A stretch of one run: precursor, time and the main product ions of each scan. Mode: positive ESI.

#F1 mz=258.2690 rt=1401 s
88.0314:100 102.0539:80 103.0257:45 89.0407:41 116.0671:34 117.0919:22 187.2299:20 130.1111:14 201.1847:13 131.0927:12 173.1381:12 97.0669:11 215.2182:11 100.0303:10

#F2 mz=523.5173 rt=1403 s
184.0732:100 104.1068:38 506.3601:25

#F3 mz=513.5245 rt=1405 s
257.2666:100 256.2632:56 258.2694:49 493.2557:4

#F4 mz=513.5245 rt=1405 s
257.2515:100 258.2527:57 256.2576:52

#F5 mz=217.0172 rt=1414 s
199.0674:100 157.0550:87 155.0869:75 173.0485:52 175.0833:28 133.1304:25 161.1674:22 175.9231:20 147.0891:20 189.1690:12 159.1220:11 119.1119:10 200.0414:10 111.1313:9

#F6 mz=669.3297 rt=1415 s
369.1824:100 181.0260:58 313.1198:49 557.2053:39 613.2679:28 283.1092:18 245.0936:13 189.0311:11 227.0466:11 501.1438:5 669.3326:4 241.0623:4 175.0154:4

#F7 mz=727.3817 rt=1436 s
669.3956:100 709.5186:12 668.5068:10 667.4353:9 642.4203:5 710.5331:5 611.3144:4

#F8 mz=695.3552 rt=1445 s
677.6121:100 637.5284:98 417.3450:53 635.6532:45 678.5685:43 676.7368:41 438.2014:37 505.4371:30 610.3713:27 597.5677:26 659.3591:25 660.4894:23 636.8179:21 613.5702:21

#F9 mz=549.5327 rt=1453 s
532.4443:100 282.2426:74 268.2199:49 183.9987:26 531.6041:11 489.3961:4

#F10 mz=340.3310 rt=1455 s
312.3258:100 186.0214:46 267.2685:36 172.0061:29 123.1157:24 308.2576:19 128.9523:19 109.1011:19 322.3104:19 200.0389:16 95.0847:16 324.9862:14 125.9858:11 189.0573:11

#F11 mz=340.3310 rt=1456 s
322.3255:100 312.2997:98 323.3678:30 267.2073:28 298.2565:24 280.2251:22 308.2882:19 291.3651:16 284.2587:16 270.1746:14 304.3368:13 228.1337:13 200.0616:13 296.1979:12

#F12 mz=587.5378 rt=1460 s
306.2767:100 569.5488:74 282.3156:45 447.1816:33 570.5817:31 446.1635:27 527.3746:18 289.2307:18 529.4839:17 370.3477:17 271.2530:17 513.3850:15 551.2548:13 305.2688:12

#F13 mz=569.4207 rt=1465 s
288.8958:100 288.2863:63 223.0957:62 465.1413:60 507.3253:50 286.0480:48 339.9908:46 534.8361:43 274.7852:43 155.8086:42 533.3055:39

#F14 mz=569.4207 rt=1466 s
288.3156:100 551.5515:23 428.6677:9 552.5132:8 509.3792:7 533.5588:6 495.4115:5 285.3345:5 287.3610:4

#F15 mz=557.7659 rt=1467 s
362.1291:100 497.3049:77 329.9515:66 523.4725:61 168.0373:55 373.9372:55

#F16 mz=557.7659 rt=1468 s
540.5990:100 539.5518:89 497.5038:63 541.6461:33 417.3242:33 522.5096:22 483.3557:21 498.4453:20 311.2031:19 427.3873:17 499.5293:16 469.4596:14 371.2142:14 512.4550:14

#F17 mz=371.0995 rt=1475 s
285.0095:100 266.9989:67 355.0695:52 195.0360:14 281.0512:11 299.0610:7 149.0448:7 268.9782:5 335.2013:4

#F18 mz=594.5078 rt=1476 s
346.2077:100 313.2355:85 344.1923:43 282.2788:33 263.2367:23 280.2635:17 245.2261:11 362.2026:9 248.0987:7 265.2524:7 264.1808:7 313.7364:6 234.0831:5 257.1727:5

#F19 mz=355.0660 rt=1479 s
266.9722:100 284.9966:30 268.9491:6 339.1779:5 337.2899:5

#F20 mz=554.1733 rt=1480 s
536.4496:100 369.3520:23 535.5709:18 371.1142:18 537.5203:16 449.4383:11 519.4951:8 492.4457:7 493.4702:6 413.0703:5 421.4536:5

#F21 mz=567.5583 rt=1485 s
284.2639:100 549.4069:95 285.2711:76 283.2177:71 495.4343:47 507.3935:44 286.2438:41 426.3751:26 531.3157:20 509.3949:16 361.2242:16 550.6743:16 493.3813:16 395.3028:12

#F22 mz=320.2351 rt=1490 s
303.3360:100 302.2892:99 301.3338:66 260.2656:27 264.2099:26 277.9491:21 205.2142:19 163.1419:17 261.1367:16 246.2265:15 284.0038:14 191.1215:13 274.1495:13 151.1201:12

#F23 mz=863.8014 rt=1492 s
678.7161:100 845.5187:93 846.6647:66 776.6884:52 582.5344:41 777.6824:39 723.4514:30 579.5461:28 705.7151:28 722.5203:27 827.9761:24 647.5928:24 659.8725:24 804.5460:20

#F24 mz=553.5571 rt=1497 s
283.2493:100 284.2503:60 271.2400:56 282.2464:54 270.2451:32 272.2540:31 553.5542:8 535.4149:6

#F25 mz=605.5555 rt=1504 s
605.5549:100 265.1806:46 587.5225:19 267.2873:18 545.5684:11 588.6140:10 531.5135:9 321.3059:9 247.2081:7 465.1824:5 349.2002:5 137.1080:5 327.3206:5 547.4592:4

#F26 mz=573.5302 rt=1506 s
433.8808:100 555.4776:49 304.2764:48 556.4422:47 513.3828:19 292.1797:12 538.4069:10 514.4431:8 530.4266:8 485.5238:8 435.2424:8 557.6035:7 529.5356:7 327.1833:6

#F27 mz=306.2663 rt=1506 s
306.2654:100 137.1738:4 178.0547:3 277.9281:3 145.0492:3

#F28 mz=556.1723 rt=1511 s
538.4783:100 539.4843:54 537.4210:32 513.4778:28 373.1451:26 313.1774:21 311.3431:20 415.3789:20 521.3544:17 547.9504:15 495.4408:14 371.1895:14 496.3959:12 498.3156:10

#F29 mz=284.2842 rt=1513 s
266.2838:100 248.2723:59 267.2684:14 249.2597:7

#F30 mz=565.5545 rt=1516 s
283.2897:100 284.2758:52 282.3167:51 266.2505:4

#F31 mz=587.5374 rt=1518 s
531.2622:100 532.2684:19 309.2809:11 549.5581:10 299.8793:10 430.3372:9 127.1168:8 136.9363:8 100.8923:8

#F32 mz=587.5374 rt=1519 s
531.3403:100 569.5673:45 530.4152:35 570.5986:32 532.3547:25 502.4132:14 306.2846:13 452.3117:12 527.4104:12 528.3753:11 308.8410:10 455.3384:9 289.2364:8 499.4667:8

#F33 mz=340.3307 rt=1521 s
322.3630:100 266.2758:43 340.3308:34 323.2834:33 325.0759:30 248.2817:19 186.0246:15 280.2501:14 298.2414:14 284.2758:10 200.1939:10 247.2407:10 135.1289:9 172.1197:8

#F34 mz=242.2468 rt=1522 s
225.1212:100 224.1576:94 206.1483:44 207.1794:36 200.1093:13 88.0561:11 158.1696:7 141.1563:7 102.0623:7 143.1031:6 205.0569:6 189.1531:6 178.1479:6 182.1457:6

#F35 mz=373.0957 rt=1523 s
357.0674:100 287.0067:45 268.9957:29 268.2996:24 326.2873:16 355.2664:14 285.0091:10 283.2444:8 286.0101:7 267.9987:6 266.9990:6 356.2696:4 269.3035:4 327.2893:4

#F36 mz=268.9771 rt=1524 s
251.2043:100 233.1868:54 252.2130:23 234.1750:13 163.0545:5 149.1165:5 184.1354:5 198.1384:5 177.1168:4 250.2247:4

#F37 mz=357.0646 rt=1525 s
357.0675:100 287.0067:23 268.9959:15 286.0098:13 285.0096:9 267.9991:9 266.9989:6 341.0362:2

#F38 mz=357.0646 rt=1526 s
269.0051:100 265.2339:35 266.9678:32 268.0035:32 287.0073:28 339.3071:23 283.3235:19 341.1217:11 284.9998:10 247.2581:7 285.9876:7 271.0639:7 340.1884:6 269.9864:5

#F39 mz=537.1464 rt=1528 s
282.2287:100 519.4357:49 256.2128:44 520.2122:36 477.4560:25 504.2349:21 518.4895:20 405.3501:12 449.4370:12 463.4197:10 493.3670:9 396.4603:8 501.4925:7 421.4006:6

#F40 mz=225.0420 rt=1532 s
209.0025:100 207.0873:90 183.0513:24 208.0902:18 189.0636:17 210.9636:16 151.0324:10 179.1634:8 165.0825:7 206.2000:7 197.1877:7 182.0986:6 109.0885:6 123.0105:5

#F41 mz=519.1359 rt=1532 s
459.3792:100 281.0526:89 445.3538:55 326.2887:49 117.0703:42 123.0814:42 195.0967:42 149.0449:40 181.0862:36 415.0419:35 139.0750:33 254.8255:33 252.2489:31 215.8807:30

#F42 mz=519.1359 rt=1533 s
503.1407:100 281.0508:55 459.4040:29 501.4829:26 299.0727:11 445.4569:10 500.5201:9 475.4761:6 483.5498:5 415.1497:4

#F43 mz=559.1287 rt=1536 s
541.4553:100 540.5058:34 499.3305:33 364.2157:25 471.4726:22 542.5182:21 523.5172:21 411.3136:19 498.4360:17 485.3864:16 501.4314:14 515.7642:12 497.4715:11 503.4306:11

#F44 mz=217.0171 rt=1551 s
157.0655:100 199.0946:65 173.0047:55 155.0439:55 175.0208:26 147.1496:20 176.0288:19 161.0150:16 133.1208:15 119.1010:11 198.1496:10 158.0636:9 129.1225:6 111.1080:6

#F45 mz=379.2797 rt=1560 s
361.2920:100 379.2849:60 320.3199:15 343.3761:12 362.2414:12 319.2829:9 337.4188:8 291.2010:8 305.3178:7 333.3756:6 323.3212:6 321.2453:5 219.1709:5 123.1041:4

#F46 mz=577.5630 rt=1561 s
308.2567:100 296.2749:35 282.2391:30 270.2916:16 291.2398:15 559.5252:12 560.4535:9 273.2041:6 517.4083:4

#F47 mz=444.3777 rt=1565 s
311.3094:100 426.4001:14 427.4041:14 176.9802:11 384.3756:8

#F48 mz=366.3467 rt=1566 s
348.2538:100 349.2318:54 324.3269:32 282.2074:17 308.3664:15 268.3138:15 310.3367:14 254.2455:13 226.1685:12 306.2599:11 330.2581:11 240.1598:11 296.3102:11 278.2435:11

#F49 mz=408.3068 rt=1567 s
250.1490:100 221.1322:93 266.1571:76 362.3418:56 249.1468:29 390.3463:21 222.2199:18 406.3919:15 348.2765:12 220.2006:11 248.1624:9 391.3252:9 389.4802:7 334.4048:7

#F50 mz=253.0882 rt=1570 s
235.1607:100 194.9640:62 211.0118:51 236.1060:47 59.0121:37 192.9557:32 217.1054:27 196.2023:25 168.8568:13 123.0706:12 218.2030:10 137.1614:9 175.0399:7 179.1749:7

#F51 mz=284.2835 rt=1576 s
266.2395:100 248.2379:57 267.1973:15 249.2270:8

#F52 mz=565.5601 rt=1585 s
296.2409:100 270.2236:42 283.2296:36 282.2393:29 284.2290:17 547.4377:7 548.4894:5

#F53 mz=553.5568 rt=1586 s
283.2654:100 270.2505:86 271.2624:83 284.2549:71 282.2689:49 272.2266:22 535.4531:18 536.4704:10 311.3516:9 266.2877:9 493.3950:6

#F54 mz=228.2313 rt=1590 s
193.1154:100 211.1232:96 175.0893:40 210.1877:18 97.0510:4

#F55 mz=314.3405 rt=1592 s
296.2769:100 297.2505:18 283.2811:15 286.2029:8 254.2362:7

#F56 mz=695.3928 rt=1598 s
637.3408:100 581.2791:34 353.1878:17 695.3915:13

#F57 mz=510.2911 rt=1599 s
449.2398:100 510.2924:74 167.9798:41 104.1068:32 184.0733:7 467.2505:5

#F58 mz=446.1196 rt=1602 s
342.0178:100 360.0286:56 176.9921:53 341.0174:29 149.0447:28 359.0282:20 147.0654:12 325.9861:11 312.2971:7 120.9660:7 225.0426:7 150.0429:6 226.0421:5 365.3015:5

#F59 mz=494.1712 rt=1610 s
475.3694:100 476.3588:74 339.3793:23 477.4460:14 340.3922:7 434.4246:7 436.3284:7 458.4062:5 422.4708:5 338.3782:4 409.0248:4

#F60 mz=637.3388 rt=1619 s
353.1880:100 581.2832:99 637.3437:98 525.2217:25 165.0313:14 297.1252:13 241.0628:8

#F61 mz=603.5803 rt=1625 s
308.2749:100 296.2514:36 545.3082:30 585.5490:15 291.2209:11 586.5659:9 273.1943:8 543.4164:7

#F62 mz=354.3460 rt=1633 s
102.9724:100 336.3492:90 267.0087:87 175.0184:73 337.3429:64 285.0196:17 318.3953:12 294.2755:10 268.8719:8 264.2514:7 282.3126:6 291.3487:5 308.3803:5 310.3731:5

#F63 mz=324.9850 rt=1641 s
307.2365:100 306.2430:28 289.2535:27 123.0677:12 279.1356:11 265.2382:11 149.1141:9 191.1812:9 278.2590:9 267.1710:8 95.0172:8 109.0974:7 111.0334:7 137.0474:6

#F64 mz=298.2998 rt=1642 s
281.2502:100 263.2502:55 280.2686:19 262.2512:7 261.2733:6

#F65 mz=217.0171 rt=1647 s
157.0685:100 199.1226:62 173.0418:49 155.1125:48 176.0384:23 175.0755:20 158.1301:17 189.2416:9 200.1474:6 114.0668:6 161.1158:5

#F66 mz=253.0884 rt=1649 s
235.2280:100 211.0133:63 192.9673:52 194.9996:47 236.1768:40 196.1732:32 217.1853:25 138.1103:15 175.0549:14 151.1665:13 207.1647:8 109.0735:8 141.0533:8 153.1605:7

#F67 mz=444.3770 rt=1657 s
300.3250:100 311.2953:82 426.4323:56 325.3102:51 128.9528:42 185.1538:42 341.0162:36 109.1007:29 388.1222:28 91.9838:27 343.0555:25 179.1344:23 359.0195:21 103.0321:19

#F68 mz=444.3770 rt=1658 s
426.4386:100 300.3227:45 311.3639:36 427.4176:35 386.3750:14 384.3062:12 340.2984:11 341.2426:10 408.3092:10 359.2554:9 388.1409:9 409.2589:7 360.2005:7 370.2682:6

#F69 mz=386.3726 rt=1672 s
368.3879:100 282.3152:14 350.3784:13 325.3298:10 128.9534:7 95.0854:7 367.3833:6 164.9202:6 311.0888:6 117.1249:6 270.9778:5 234.0332:5 196.7932:5 138.8425:5

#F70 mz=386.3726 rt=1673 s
368.3448:100 369.3020:37 325.3524:10 304.2399:9 326.1974:7 328.1853:7 340.3548:5 351.2904:4 327.1425:4 301.6870:4 255.1933:4

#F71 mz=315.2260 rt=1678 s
297.2710:100 296.3022:68 117.0036:16 298.2626:9 255.0122:8 187.1061:6 241.0579:6 273.1430:4 274.0090:4

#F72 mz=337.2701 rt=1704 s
319.3275:100 301.2631:21 307.3494:21 283.2272:19 277.2102:16 235.2656:8 263.2809:8 320.3839:7 165.0719:6 225.1400:6 111.1303:6 179.1866:6 279.2358:6 291.3544:6

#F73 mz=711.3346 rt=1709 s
369.1824:100 447.1692:24 219.1741:8 184.0734:7 128.9523:6 653.3506:6 465.1691:5 433.5126:5 662.0165:4 624.3625:4 241.2698:4 584.1342:4 706.0826:4 619.8123:4

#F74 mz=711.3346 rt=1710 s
653.3984:100 369.2577:18 693.5805:11 652.5836:9 626.1438:7 447.2176:7 694.4957:5

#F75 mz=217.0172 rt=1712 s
157.0549:100 173.1666:67 199.0840:59 155.0946:52 176.0157:31 158.0314:12 115.0695:10 111.0872:9 147.0007:8 161.1840:8 133.0141:8 171.1270:8 129.0433:8 156.1441:5

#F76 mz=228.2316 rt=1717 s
211.0989:100 210.1332:73 193.1563:73 128.0664:32 88.0107:29 168.0638:23 175.0079:21 102.0015:20 170.0516:17 192.2326:17 116.0194:15 186.0979:11 100.0550:8 147.1686:7

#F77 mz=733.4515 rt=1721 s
184.0099:100 716.5572:87 715.3165:70 698.3636:58 673.5560:34 675.5676:30 184.9852:28 649.1918:26 691.4239:17 648.3609:16 651.3673:15 489.2378:14 674.2011:14 592.5932:12

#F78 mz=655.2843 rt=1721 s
599.2202:100 543.1571:72 312.2979:51 311.2944:51 655.2842:31 542.1604:22 411.0620:16 598.2228:14 410.0661:10 330.0989:10 331.0920:10 487.0929:8 409.0642:6 99.0260:5

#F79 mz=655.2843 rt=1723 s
599.3011:100 638.5161:47 598.3422:13 311.2872:12 312.3441:11 543.2120:11 637.6287:11 370.2397:6 369.3884:4

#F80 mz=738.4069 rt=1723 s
738.4072:100 548.2726:26 213.1249:15 191.1432:2 184.0733:2 530.2614:1

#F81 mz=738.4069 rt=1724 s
548.3071:100 549.2914:25 720.5311:8 213.1162:5 532.2966:5

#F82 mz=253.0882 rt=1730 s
235.1211:100 194.9677:73 211.0224:50 193.0620:45 58.9957:34 196.1087:23 217.2028:20 236.1434:17 137.0476:9 178.1583:8 207.1195:8 210.0993:7 175.0071:6 138.1409:6

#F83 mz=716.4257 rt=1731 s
410.1967:100 207.0774:50 548.2609:24 660.4197:22 604.3629:13 698.6641:10 285.1485:9 508.3062:8 191.1751:6 699.5637:4

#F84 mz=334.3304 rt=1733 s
317.2972:100 299.2837:25 316.2855:11 278.3271:7 238.2664:6 264.2193:5 252.2182:4 224.1850:4 196.0913:4

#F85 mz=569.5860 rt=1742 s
285.2980:100 286.3013:54 284.2943:45 164.9202:6 128.9532:5

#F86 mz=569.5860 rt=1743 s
285.2386:100 286.2336:53 284.2591:52

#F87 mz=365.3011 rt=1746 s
347.3508:100 305.2609:21 329.4102:17 277.3172:13 348.2841:12 307.3619:12 297.2443:7 223.2195:7 137.1087:7 123.0699:6 253.2466:6 309.2319:6 185.2197:6 97.0989:5

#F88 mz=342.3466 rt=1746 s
324.3255:100 282.3154:94 300.3255:8 325.9867:6 326.9843:6

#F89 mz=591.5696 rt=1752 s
307.3144:100 308.3189:70 306.2465:51 573.5168:39 574.4764:18 531.5193:11 510.3739:10 534.2207:7 556.5691:7 582.9080:5 555.3031:5 533.3055:5 505.2234:4 506.2370:4

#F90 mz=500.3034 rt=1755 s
216.9977:100 483.3338:50 415.0320:11 416.2674:10 365.3985:7 443.3280:6 368.3676:6 442.3383:6 426.4298:6 388.1207:6 455.7104:6 444.3676:5 464.4099:5 412.4883:5

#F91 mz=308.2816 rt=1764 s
290.1741:100 120.9373:54 164.8690:53 112.9894:52 147.1188:48 96.0687:45

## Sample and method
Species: Homo sapiens
Mass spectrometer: LTQ Orbitrap Velos
Preparation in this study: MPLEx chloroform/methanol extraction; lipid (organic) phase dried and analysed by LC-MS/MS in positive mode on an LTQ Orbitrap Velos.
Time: 3 hours
Method: lipidomics, positive mode
Treatment: mock infection
Material: Calu-3 2B4 cells
Data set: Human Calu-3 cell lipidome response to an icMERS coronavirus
